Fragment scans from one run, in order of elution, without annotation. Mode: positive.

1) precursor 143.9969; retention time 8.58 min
large [over 30%]: 84.960 122.019 | medium [10 to 30%]: 102.970 120.024 | small [up to 10%]: 78.997 97.008 120.981 121.966

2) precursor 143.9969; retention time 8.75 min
large [over 30%]: 84.960 122.019 | medium [10 to 30%]: 102.970 120.024 121.966 | small [up to 10%]: 97.008 103.956 120.981

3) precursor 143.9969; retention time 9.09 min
large [over 30%]: 84.960 122.019 | medium [10 to 30%]: 97.008 102.970 120.024 121.966 | small [up to 10%]: 120.981

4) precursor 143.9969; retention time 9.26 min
large [over 30%]: 84.960 122.019 | medium [10 to 30%]: 97.008 102.970 120.024 | small [up to 10%]: 120.981 121.966

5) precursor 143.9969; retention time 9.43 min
large [over 30%]: 84.960 120.024 122.019 | medium [10 to 30%]: 97.008 102.970 121.966 | small [up to 10%]: 78.997 102.013 120.981

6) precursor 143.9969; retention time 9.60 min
large [over 30%]: 84.960 120.024 122.019 | medium [10 to 30%]: 97.007 102.970 | small [up to 10%]: 56.965 102.013 120.981 121.966

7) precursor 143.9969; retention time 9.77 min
large [over 30%]: 84.960 120.024 122.019 | medium [10 to 30%]: 97.008 102.970 121.966 | small [up to 10%]: 62.929 78.997 120.981

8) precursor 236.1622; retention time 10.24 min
large [over 30%]: 236.162 | small [up to 10%]: 61.932 62.044 140.959

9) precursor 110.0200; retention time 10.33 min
large [over 30%]: 87.004 | medium [10 to 30%]: 77.999 | small [up to 10%]: 69.045 72.937 86.006 88.004 90.948 96.009

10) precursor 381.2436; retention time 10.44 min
large [over 30%]: 381.244 | small [up to 10%]: 74.066 217.928 227.111 356.432

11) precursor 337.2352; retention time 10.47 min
large [over 30%]: 337.236 | small [up to 10%]: 161.958 188.881 199.146 227.208

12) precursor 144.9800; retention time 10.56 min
large [over 30%]: 121.966 | medium [10 to 30%]: 62.929 103.956 | small [up to 10%]: 144.982

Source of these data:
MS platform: Q Exactive
Run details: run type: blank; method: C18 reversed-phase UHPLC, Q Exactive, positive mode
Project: SEED - Rat Cecum
